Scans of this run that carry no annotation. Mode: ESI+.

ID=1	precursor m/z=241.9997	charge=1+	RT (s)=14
mass/charge	Intensity
218.984	100.0
200.974	30.2
219.985	30.1
220.981	19.1
183.113	12.9
190.989	11.9
201.974	8.5
153.102	6.1
177.967	5.4
202.971	5.1
84.081	4.1
242.000	3.3
191.990	2.7
172.979	2.6
183.062	2.3

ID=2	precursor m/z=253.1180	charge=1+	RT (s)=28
mass/charge	Intensity
253.117	100.0
182.082	85.2
120.081	66.2
136.076	65.9
152.071	60.4
165.055	44.3
236.092	41.9
101.060	41.0
236.103	30.8
238.119	30.7
55.055	27.9
236.129	23.8
70.065	20.5
87.044	20.1
193.098	18.8
207.113	18.5
208.097	18.3
237.123	18.1
155.082	17.6
195.113	17.2
218.081	16.4
235.107	16.1

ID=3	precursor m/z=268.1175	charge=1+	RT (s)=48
mass/charge	Intensity
140.071	100.0
268.117	54.1
250.107	31.1
251.138	26.7
223.107	24.7
184.061	21.4
70.066	21.3
150.055	20.0
176.107	17.9
126.128	17.6
81.034	16.0
224.091	15.9
148.112	14.3
101.060	14.1
222.076	14.1
251.102	13.9
98.060	11.9
96.044	11.4
252.123	11.1
222.112	10.9
178.086	10.7
134.096	10.3

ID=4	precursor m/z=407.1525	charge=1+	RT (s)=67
mass/charge	Intensity
407.153	100.0
389.142	11.8
142.939	8.1
384.393	5.3
248.094	5.0
86.096	4.5
135.929	4.5
94.038	4.4
94.999	4.1
91.887	4.1
69.993	3.5
56.020	3.0

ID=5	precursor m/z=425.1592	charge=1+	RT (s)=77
mass/charge	Intensity
210.088	100.0
182.056	47.2
211.091	26.0
425.159	22.2
183.060	8.3
212.093	4.3
192.077	3.7
99.044	3.5

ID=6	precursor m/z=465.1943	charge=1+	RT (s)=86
mass/charge	Intensity
465.194	100.0
391.159	11.9
419.246	6.7
175.036	6.6
370.761	6.5
194.217	5.7
200.206	5.7
201.928	5.6
105.071	5.1

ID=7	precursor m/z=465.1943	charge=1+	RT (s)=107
mass/charge	Intensity
465.195	100.0
391.158	8.8
239.994	7.0
207.002	6.9
237.966	6.8
316.669	6.7
193.867	6.6
279.046	6.3
120.904	6.3
299.173	6.3
449.658	5.9
206.991	5.8
445.710	5.8
181.217	5.6
72.081	5.5
70.066	5.4
58.026	4.8
51.062	4.3

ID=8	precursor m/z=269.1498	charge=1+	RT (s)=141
mass/charge	Intensity
164.071	100.0
224.092	89.1
269.148	57.2
182.081	56.4
252.123	47.5
251.139	44.1
81.034	39.4
206.082	39.4
139.087	34.8
178.087	33.8
224.128	33.8
205.134	33.4
206.118	33.1
112.112	29.6
55.055	26.9
84.081	26.2
126.092	25.5
235.097	25.0
180.102	24.7
93.070	24.2
149.060	23.1
86.097	22.6

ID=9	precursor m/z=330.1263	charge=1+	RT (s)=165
mass/charge	Intensity
275.130	100.0
276.134	75.3
330.126	47.1
312.096	22.5
313.100	19.3
277.137	18.5
300.096	17.6
301.100	11.8
269.081	9.0
274.123	8.1
205.050	7.0
297.074	5.2
298.077	3.4
314.102	3.4
285.072	3.2
70.066	3.1
149.061	2.9
137.061	2.9
152.072	2.8
286.077	2.6
116.072	2.6
72.082	2.5

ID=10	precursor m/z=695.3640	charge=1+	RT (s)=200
mass/charge	Intensity
375.189	100.0
204.063	24.0
376.193	20.7
343.163	15.9
177.055	8.0
155.070	3.9
145.028	3.0
91.889	2.5
344.166	2.5
89.060	2.5
375.164	2.3
81.034	2.1

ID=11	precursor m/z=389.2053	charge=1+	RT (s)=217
mass/charge	Intensity
246.110	100.0
149.024	22.6
247.114	13.2
228.100	4.8
371.194	4.2
355.263	3.4
71.086	3.2
309.258	3.1
337.253	2.5
57.070	2.2

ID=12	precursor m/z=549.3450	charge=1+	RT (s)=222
mass/charge	Intensity
300.183	100.0
299.175	39.2
301.187	19.0
549.344	18.9
425.267	12.0
424.259	6.6
426.272	4.8
227.154	2.7

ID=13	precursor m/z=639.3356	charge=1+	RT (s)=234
mass/charge	Intensity
180.102	100.0
347.160	24.9
181.106	11.5
177.055	8.7
168.066	8.2
348.164	6.8
147.044	5.0
168.102	3.8
305.186	3.8
344.173	3.7
137.060	3.2
631.172	2.6
468.248	2.5
637.326	2.2
271.257	2.2
166.086	2.2
109.006	2.1
124.076	2.1
151.068	2.1

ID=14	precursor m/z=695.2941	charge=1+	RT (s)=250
mass/charge	Intensity
202.084	100.0
148.074	26.6
327.168	23.4
203.088	9.3
328.171	4.2
184.074	4.1

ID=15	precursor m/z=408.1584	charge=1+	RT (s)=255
mass/charge	Intensity
135.061	100.0
263.082	30.2
309.087	24.0
281.093	17.7
408.156	13.8
161.060	13.6
136.064	9.8
133.065	8.7
355.263	6.6
284.128	5.9
147.044	5.4
390.148	5.4
264.085	5.3
109.045	5.3
310.091	4.9
107.086	3.9
149.060	3.8
107.049	3.8
362.150	3.5
81.070	3.2
189.128	3.0
132.066	2.9

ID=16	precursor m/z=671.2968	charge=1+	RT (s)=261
mass/charge	Intensity
246.076	100.0
264.087	50.3
396.144	30.1
177.055	27.1
247.080	13.9
248.092	10.9
397.148	7.5
145.029	7.4
285.112	6.9
180.102	6.6
126.092	5.9
265.090	5.6
151.039	5.3
546.214	3.9
83.086	3.7
270.113	3.2
161.060	3.0
283.097	3.0
178.058	2.7
528.203	2.7
354.134	2.6
55.055	2.5

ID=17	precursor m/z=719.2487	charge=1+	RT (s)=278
mass/charge	Intensity
259.097	100.0
177.055	40.7
260.100	15.6
145.029	15.2
137.060	13.3
178.058	4.5
175.076	3.8
151.039	2.9
227.070	2.3
229.049	2.0

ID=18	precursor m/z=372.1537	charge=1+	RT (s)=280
mass/charge	Intensity
177.055	100.0
178.058	63.3
145.029	31.6
179.060	30.0
137.060	24.9
212.238	23.2
146.032	18.7
287.118	15.7
162.063	7.7
286.116	7.4
180.062	7.2
161.060	7.0
138.063	6.7
288.120	5.8
255.092	5.5
175.076	4.6
176.079	4.5
147.034	4.4
151.076	4.4
152.079	4.0
285.112	3.7
309.258	3.7

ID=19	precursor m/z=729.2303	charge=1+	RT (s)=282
mass/charge	Intensity
361.105	100.0
391.116	94.8
362.108	19.3
392.119	17.7
391.142	3.3
177.055	2.4
322.652	2.1
435.801	2.0
151.845	2.0

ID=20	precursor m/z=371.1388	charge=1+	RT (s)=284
mass/charge	Intensity
177.055	100.0
178.058	89.9
145.029	39.2
286.115	37.2
146.032	28.7
161.060	18.1
179.060	17.8
162.063	16.7
287.118	12.8
254.089	12.5
176.079	12.2
175.076	11.6
285.112	10.3
151.075	9.8
246.084	7.9
152.079	7.6
151.039	5.5
137.060	5.4
253.086	4.8
117.034	4.7
220.069	4.3
245.081	4.1

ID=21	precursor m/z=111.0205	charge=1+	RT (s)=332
mass/charge	Intensity
88.004	100.0
87.004	88.9
97.010	55.7
89.002	50.0
98.007	26.2
96.009	12.8
70.065	12.2
77.999	8.0
105.003	7.2
72.937	5.2
56.965	4.8
83.060	4.2
100.024	3.8
55.055	3.6
78.999	3.3
68.983	3.2
60.045	2.6
90.948	2.2
93.045	2.2
94.029	2.2
107.013	2.1

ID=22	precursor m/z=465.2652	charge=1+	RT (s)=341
mass/charge	Intensity
401.266	100.0
402.270	27.1
188.128	23.1
465.266	15.6
128.108	4.5
125.021	4.3
95.049	3.2
109.927	3.0
95.052	2.9
141.055	2.8
111.845	2.6

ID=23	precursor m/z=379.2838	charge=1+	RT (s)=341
mass/charge	Intensity
379.282	100.0
81.070	80.0
95.086	66.7
67.055	54.1
109.101	49.4
107.049	29.1
121.102	28.5
123.117	27.7
81.034	27.6
168.102	24.4
133.101	23.8
113.060	23.1
107.086	22.5
93.070	22.0
301.252	21.8
90.977	20.6
147.117	18.9
95.049	16.8
79.054	16.8
91.054	16.3
131.086	16.3
135.117	16.1

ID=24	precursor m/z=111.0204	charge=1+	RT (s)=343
mass/charge	Intensity
88.004	100.0
87.004	56.9
97.010	46.9
89.002	45.4
98.007	19.2
70.066	10.4
77.999	6.2
96.009	4.9
56.965	4.3
78.999	3.5
105.004	3.2
72.937	3.1
106.004	2.8
100.024	2.4
68.983	2.3
55.055	2.1

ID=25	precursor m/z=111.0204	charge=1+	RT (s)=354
mass/charge	Intensity
88.004	100.0
97.010	50.6
87.004	48.3
89.002	43.9
98.007	19.9
70.065	8.7
96.009	6.3
105.003	3.4
106.015	2.9
77.999	2.6
55.055	2.6
83.060	2.5
69.045	2.1

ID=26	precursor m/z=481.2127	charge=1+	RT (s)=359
mass/charge	Intensity
345.238	100.0
165.091	28.9
346.241	22.7
155.010	8.4
202.144	5.8
166.095	5.6
128.107	4.3
95.086	3.6
89.060	3.4
83.086	2.9
98.984	2.8
173.021	2.7
81.070	2.5
413.224	2.2
345.259	2.2
347.243	2.2
205.123	2.1
59.050	2.0

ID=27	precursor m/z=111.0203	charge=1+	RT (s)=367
mass/charge	Intensity
88.004	100.0
97.010	50.1
89.002	44.0
87.004	30.0
98.007	19.0
70.065	6.7
69.070	2.7
69.045	2.6
96.009	2.4
72.937	2.3

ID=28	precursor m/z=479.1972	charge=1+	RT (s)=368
mass/charge	Intensity
343.222	100.0
165.091	39.0
344.226	21.0
166.095	4.0
95.086	3.5
155.011	3.3
345.237	3.1
81.070	2.9
97.065	2.5
149.133	2.5
109.102	2.3
337.939	2.3
160.105	2.1
110.957	2.0

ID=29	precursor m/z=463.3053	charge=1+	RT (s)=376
mass/charge	Intensity
165.091	100.0
463.303	11.4
166.094	10.2
184.936	4.5
301.251	4.4
95.086	3.7
205.123	3.2
81.070	3.1
335.188	2.6
67.055	2.5
109.101	2.4
89.060	2.4
69.070	2.1
83.086	2.0

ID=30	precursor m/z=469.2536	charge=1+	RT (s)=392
mass/charge	Intensity
401.266	100.0
402.270	30.5
125.021	14.1
89.060	5.5
90.977	4.4
403.274	4.1
81.070	3.1
91.889	3.1
113.060	2.4
321.217	2.3
133.086	2.1

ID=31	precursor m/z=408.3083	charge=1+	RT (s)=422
mass/charge	Intensity
81.019	100.0
250.178	70.5
94.026	30.4
221.175	20.6
266.172	15.0
178.120	14.0
150.089	13.8
164.105	12.6
206.152	11.1
251.181	10.3
192.136	10.1
236.162	9.8
195.123	9.1
108.042	8.1
122.058	7.8
136.074	7.1
89.060	6.9
248.162	5.7
95.086	4.3
220.167	3.9
67.055	3.7
95.034	3.7

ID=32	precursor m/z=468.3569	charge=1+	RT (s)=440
mass/charge	Intensity
468.358	100.0
89.060	16.7
186.065	10.3
278.746	9.0
157.157	7.6
177.141	7.6
86.993	6.9
113.030	6.9
92.005	6.5
81.902	6.3
59.071	5.6
51.031	5.3

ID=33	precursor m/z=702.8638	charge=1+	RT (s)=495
mass/charge	Intensity
226.952	100.0
158.964	47.5
90.977	37.5
362.927	8.3
227.955	3.8
294.938	3.1

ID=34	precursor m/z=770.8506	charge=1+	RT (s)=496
mass/charge	Intensity
226.952	100.0
158.964	47.2
90.977	43.6
362.926	8.3
227.955	2.9
392.776	2.8
721.357	2.7
698.714	2.7
574.748	2.6
514.806	2.6
579.973	2.5
621.752	2.5
621.475	2.4
630.258	2.4
202.247	2.3
251.720	2.3
79.086	2.3
134.149	2.2
107.860	2.2
83.923	2.0
75.095	2.0

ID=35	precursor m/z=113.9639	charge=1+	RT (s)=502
mass/charge	Intensity
71.029	100.0
72.028	18.4
80.035	16.5
90.001	14.6
62.024	7.3
99.006	6.9
72.937	6.5
91.001	6.0
100.024	5.9
72.081	5.3
83.037	3.1
70.065	2.5
82.014	2.4
81.033	2.3
100.006	2.2

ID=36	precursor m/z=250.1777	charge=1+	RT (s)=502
mass/charge	Intensity
250.178	100.0
227.945	20.7
90.977	13.2
80.948	12.4
204.929	9.3
59.050	7.1
133.970	6.6
155.975	6.2
193.085	5.2
64.016	5.2
117.006	4.9
92.111	4.6

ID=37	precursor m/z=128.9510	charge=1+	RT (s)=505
mass/charge	Intensity
87.004	100.0
113.964	60.4
77.999	11.8
96.009	8.5
86.006	7.1
88.953	6.7
111.969	5.0
112.967	4.6
84.045	3.0

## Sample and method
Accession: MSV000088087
